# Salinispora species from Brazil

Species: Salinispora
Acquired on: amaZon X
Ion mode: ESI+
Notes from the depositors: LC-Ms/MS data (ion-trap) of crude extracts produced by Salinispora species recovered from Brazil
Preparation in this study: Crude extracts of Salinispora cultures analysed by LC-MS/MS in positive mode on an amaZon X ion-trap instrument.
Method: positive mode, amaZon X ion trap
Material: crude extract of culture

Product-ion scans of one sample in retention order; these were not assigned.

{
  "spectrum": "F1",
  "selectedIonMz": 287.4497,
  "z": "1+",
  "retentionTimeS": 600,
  "ms2": [[200.024,54],[223.272,109],[242.044,1000],[246.023,313],[269.085,426],[270.021,587]]
}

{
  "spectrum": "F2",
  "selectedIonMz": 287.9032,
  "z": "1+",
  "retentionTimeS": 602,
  "ms2": [[200.047,297],[242.138,1000],[245.085,149],[269.084,373],[269.258,221],[270.031,974],[270.260,450],[271.055,274]]
}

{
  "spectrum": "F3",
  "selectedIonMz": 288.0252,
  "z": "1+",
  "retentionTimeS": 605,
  "ms2": [[200.028,185],[242.004,322],[244.960,62],[248.992,108],[270.076,1000],[270.283,77]]
}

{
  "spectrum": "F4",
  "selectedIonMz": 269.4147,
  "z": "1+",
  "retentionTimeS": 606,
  "ms2": [[225.117,1000]]
}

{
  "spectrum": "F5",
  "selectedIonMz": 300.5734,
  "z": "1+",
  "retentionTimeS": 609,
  "ms2": [[200.117,107],[212.072,276],[230.102,125],[282.087,1000],[282.287,155],[283.048,552],[283.228,124]]
}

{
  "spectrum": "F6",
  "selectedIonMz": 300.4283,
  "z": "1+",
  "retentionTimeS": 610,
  "ms2": [[212.105,104],[230.022,50],[238.054,90],[282.129,1000],[283.098,335]]
}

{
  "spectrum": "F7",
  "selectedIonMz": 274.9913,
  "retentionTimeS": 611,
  "ms2": [[201.116,101],[201.938,239],[213.961,151],[227.975,471],[256.040,1000],[256.986,55],[265.055,231]]
}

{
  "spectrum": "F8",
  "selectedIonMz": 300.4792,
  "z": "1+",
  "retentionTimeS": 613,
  "ms2": [[236.898,337],[282.110,1000],[283.045,392]]
}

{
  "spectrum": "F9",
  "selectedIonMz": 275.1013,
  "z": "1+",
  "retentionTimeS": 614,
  "ms2": [[246.917,559],[255.983,1000]]
}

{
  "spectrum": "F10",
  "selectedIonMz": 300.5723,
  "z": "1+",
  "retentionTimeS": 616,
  "ms2": [[212.026,445],[282.097,1000]]
}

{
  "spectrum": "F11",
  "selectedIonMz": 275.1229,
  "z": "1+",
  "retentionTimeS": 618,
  "ms2": [[200.026,1000],[203.085,570],[228.078,349],[247.023,310],[256.087,878]]
}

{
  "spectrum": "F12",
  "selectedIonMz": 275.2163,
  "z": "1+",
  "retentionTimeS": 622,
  "ms2": [[228.023,90],[256.086,1000],[270.713,349]]
}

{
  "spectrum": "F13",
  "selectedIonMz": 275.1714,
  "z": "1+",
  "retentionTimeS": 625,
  "ms2": [[228.046,528],[243.242,280],[256.209,1000],[257.023,350]]
}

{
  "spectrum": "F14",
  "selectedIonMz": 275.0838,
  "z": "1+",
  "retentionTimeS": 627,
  "ms2": [[202.961,359],[228.085,575],[229.054,1000],[256.044,879],[257.115,105]]
}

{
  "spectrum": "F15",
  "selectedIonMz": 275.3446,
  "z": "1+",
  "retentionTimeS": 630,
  "ms2": [[202.020,44],[256.078,1000]]
}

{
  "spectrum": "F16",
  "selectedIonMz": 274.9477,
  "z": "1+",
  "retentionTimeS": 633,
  "ms2": [[200.026,243],[202.117,787],[212.086,293],[256.044,1000]]
}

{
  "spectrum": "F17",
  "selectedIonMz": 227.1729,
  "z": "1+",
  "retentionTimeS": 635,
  "ms2": [[208.960,1000]]
}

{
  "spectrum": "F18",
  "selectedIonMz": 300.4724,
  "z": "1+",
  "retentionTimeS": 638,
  "ms2": [[212.002,209],[282.139,1000],[282.962,91],[283.190,41]]
}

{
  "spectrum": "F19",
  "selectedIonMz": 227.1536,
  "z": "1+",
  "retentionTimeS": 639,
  "ms2": [[209.055,1000]]
}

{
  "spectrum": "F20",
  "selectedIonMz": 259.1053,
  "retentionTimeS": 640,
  "ms2": [[241.054,1000]]
}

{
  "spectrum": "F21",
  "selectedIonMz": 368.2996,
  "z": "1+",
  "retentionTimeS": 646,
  "ms2": [[214.025,533],[215.040,1000],[216.010,179],[306.075,77],[312.097,41],[350.093,127],[351.143,70]]
}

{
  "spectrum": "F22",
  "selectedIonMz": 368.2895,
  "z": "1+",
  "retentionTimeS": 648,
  "ms2": [[214.038,545],[215.024,1000],[216.047,118],[306.177,57],[312.054,57],[350.052,102],[351.076,87]]
}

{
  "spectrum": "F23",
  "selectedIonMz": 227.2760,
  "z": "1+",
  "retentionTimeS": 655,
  "ms2": [[210.086,1000]]
}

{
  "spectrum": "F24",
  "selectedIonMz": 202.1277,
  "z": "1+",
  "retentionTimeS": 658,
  "ms2": [[202.148,1000]]
}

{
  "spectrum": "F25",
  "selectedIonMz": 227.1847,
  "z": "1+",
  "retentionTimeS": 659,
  "ms2": [[210.211,1000]]
}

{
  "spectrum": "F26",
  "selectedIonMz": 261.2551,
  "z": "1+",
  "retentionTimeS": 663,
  "ms2": [[215.013,756],[215.156,173],[233.088,1000],[234.023,52],[243.117,312]]
}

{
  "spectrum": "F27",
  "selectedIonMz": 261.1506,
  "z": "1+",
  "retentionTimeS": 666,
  "ms2": [[215.098,683],[233.057,1000],[243.055,300],[244.115,50]]
}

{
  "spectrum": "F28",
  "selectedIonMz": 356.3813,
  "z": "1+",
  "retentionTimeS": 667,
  "ms2": [[201.997,722],[203.028,1000],[204.094,103],[300.081,175],[310.149,53],[338.119,142],[339.161,87]]
}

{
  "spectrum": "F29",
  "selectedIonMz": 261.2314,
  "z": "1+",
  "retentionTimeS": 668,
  "ms2": [[215.081,768],[216.055,105],[233.046,1000],[233.264,94],[241.836,102],[244.085,62],[246.023,242]]
}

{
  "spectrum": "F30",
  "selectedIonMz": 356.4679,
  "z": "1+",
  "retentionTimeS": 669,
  "ms2": [[202.071,780],[203.028,1000],[204.045,97],[300.082,216],[310.131,44],[338.136,165]]
}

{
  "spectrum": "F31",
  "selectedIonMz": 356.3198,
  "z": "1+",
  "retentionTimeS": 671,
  "ms2": [[202.054,765],[203.046,1000],[204.041,113],[300.078,136],[301.109,59],[338.107,197]]
}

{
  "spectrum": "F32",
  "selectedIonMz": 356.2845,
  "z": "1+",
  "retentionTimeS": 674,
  "ms2": [[202.031,754],[203.072,1000],[203.197,78],[204.088,105],[300.093,255],[301.109,45],[310.154,71],[338.079,159],[339.118,44]]
}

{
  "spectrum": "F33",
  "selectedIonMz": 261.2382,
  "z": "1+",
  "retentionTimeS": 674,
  "ms2": [[215.078,542],[233.041,1000],[234.086,82]]
}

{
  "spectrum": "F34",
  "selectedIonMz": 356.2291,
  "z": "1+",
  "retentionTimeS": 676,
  "ms2": [[202.050,885],[203.050,1000],[204.034,146],[300.117,134],[310.139,189],[337.242,44],[338.136,378]]
}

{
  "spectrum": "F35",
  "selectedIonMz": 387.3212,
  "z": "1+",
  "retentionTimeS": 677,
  "ms2": [[215.011,57],[216.024,69],[217.055,145],[218.018,43],[233.025,1000],[233.161,82],[234.066,783],[331.108,354],[332.108,75],[343.114,43],[370.103,45]]
}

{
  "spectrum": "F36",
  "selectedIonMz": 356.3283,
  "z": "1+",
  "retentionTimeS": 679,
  "ms2": [[202.023,1000],[203.055,844],[204.047,100],[300.064,139],[310.165,107],[338.140,137],[339.143,43]]
}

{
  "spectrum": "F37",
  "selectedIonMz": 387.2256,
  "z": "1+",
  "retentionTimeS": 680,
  "ms2": [[216.042,51],[217.082,141],[233.063,1000],[234.038,750],[235.065,154],[331.062,297],[369.076,59],[369.985,42]]
}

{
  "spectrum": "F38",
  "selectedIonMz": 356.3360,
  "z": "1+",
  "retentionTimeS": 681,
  "ms2": [[202.027,684],[203.054,1000],[204.088,100],[300.096,286],[338.089,153]]
}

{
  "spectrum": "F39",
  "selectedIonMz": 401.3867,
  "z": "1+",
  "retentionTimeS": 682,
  "ms2": [[230.009,76],[231.046,85],[232.075,166],[247.072,932],[248.087,1000],[249.060,114],[345.132,480],[346.095,41],[366.128,88],[384.107,244]]
}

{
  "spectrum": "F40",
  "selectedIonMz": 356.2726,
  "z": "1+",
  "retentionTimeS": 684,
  "ms2": [[202.031,899],[203.051,1000],[204.063,199],[214.117,66],[282.014,74],[300.061,271],[310.128,81],[338.096,232]]
}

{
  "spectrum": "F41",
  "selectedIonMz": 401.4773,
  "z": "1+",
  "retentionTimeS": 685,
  "ms2": [[230.080,82],[231.050,113],[232.018,123],[247.072,995],[248.059,1000],[249.066,129],[268.042,47],[286.035,44],[345.105,347],[346.172,51],[366.126,116],[384.104,244]]
}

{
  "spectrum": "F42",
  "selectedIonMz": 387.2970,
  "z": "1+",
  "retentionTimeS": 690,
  "ms2": [[217.008,249],[218.072,47],[233.064,954],[234.058,1000],[235.011,87],[331.086,274],[332.080,85]]
}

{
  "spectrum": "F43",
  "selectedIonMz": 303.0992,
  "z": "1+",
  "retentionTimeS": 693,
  "ms2": [[212.055,683],[231.992,129],[243.020,1000],[246.022,127],[256.116,185],[284.110,415],[285.085,165],[293.680,357],[293.964,526]]
}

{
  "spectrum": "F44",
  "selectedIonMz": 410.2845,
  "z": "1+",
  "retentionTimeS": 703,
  "ms2": [[256.106,990],[257.107,1000],[258.044,96],[354.118,147]]
}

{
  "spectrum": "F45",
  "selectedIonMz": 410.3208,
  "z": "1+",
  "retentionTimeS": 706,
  "ms2": [[256.081,1000],[257.085,808],[258.141,137],[354.167,192],[355.155,46]]
}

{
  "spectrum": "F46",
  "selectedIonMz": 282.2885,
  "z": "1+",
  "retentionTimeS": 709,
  "ms2": [[264.117,1000],[264.965,318],[265.167,138]]
}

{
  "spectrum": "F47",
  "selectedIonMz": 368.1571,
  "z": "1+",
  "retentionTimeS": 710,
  "ms2": [[214.037,569],[215.053,1000],[216.066,138],[226.022,50],[294.047,77],[312.085,204],[313.074,43],[322.128,109],[350.087,226],[351.074,67]]
}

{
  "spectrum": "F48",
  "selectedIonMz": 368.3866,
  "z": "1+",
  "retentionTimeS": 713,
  "ms2": [[214.025,841],[215.059,1000],[216.090,104],[312.088,163],[350.094,201],[351.134,66]]
}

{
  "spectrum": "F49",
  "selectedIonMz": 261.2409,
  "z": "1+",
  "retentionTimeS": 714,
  "ms2": [[216.040,185],[232.148,81],[233.095,1000],[243.841,228],[244.043,196]]
}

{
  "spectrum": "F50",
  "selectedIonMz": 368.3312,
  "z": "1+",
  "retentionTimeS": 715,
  "ms2": [[214.001,803],[215.040,1000],[216.017,103],[226.062,65],[294.047,45],[312.143,256],[313.124,41],[322.148,69],[350.105,198]]
}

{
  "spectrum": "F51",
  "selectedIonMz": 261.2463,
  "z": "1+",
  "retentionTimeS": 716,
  "ms2": [[231.147,99],[233.011,1000],[233.198,245]]
}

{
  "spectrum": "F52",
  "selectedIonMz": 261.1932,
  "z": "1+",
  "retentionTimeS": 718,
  "ms2": [[216.046,770],[233.018,1000],[233.151,87],[243.023,727]]
}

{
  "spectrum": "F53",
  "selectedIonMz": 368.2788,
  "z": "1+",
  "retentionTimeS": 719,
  "ms2": [[214.035,792],[215.036,1000],[216.071,73],[226.143,85],[294.086,46],[312.092,204],[322.139,82],[350.115,276],[351.076,94],[351.388,57]]
}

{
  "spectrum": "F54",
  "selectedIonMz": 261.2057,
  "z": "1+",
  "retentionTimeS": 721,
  "ms2": [[216.031,308],[233.079,1000]]
}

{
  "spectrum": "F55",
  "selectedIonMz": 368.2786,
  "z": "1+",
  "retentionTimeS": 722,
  "ms2": [[214.052,744],[215.031,1000],[216.067,68],[226.084,45],[312.083,232],[322.149,54],[350.104,245],[351.139,74]]
}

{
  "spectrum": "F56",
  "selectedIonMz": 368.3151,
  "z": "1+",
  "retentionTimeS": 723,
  "ms2": [[214.041,934],[215.046,1000],[216.026,150],[226.079,192],[312.039,156],[322.103,63],[350.108,351]]
}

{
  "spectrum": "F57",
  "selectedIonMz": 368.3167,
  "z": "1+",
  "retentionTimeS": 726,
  "ms2": [[214.002,829],[215.054,1000],[216.018,93],[226.150,44],[312.058,184],[350.077,318]]
}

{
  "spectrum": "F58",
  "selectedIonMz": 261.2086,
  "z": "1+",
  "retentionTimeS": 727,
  "ms2": [[200.146,153],[233.125,1000],[243.023,407]]
}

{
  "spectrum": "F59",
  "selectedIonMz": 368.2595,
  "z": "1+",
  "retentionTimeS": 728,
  "ms2": [[214.056,743],[215.061,1000],[216.067,64],[226.046,74],[312.083,234],[313.093,60],[322.123,110],[350.121,359]]
}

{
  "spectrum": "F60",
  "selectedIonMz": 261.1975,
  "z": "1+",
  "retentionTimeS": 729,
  "ms2": [[202.961,618],[233.032,1000],[244.086,505]]
}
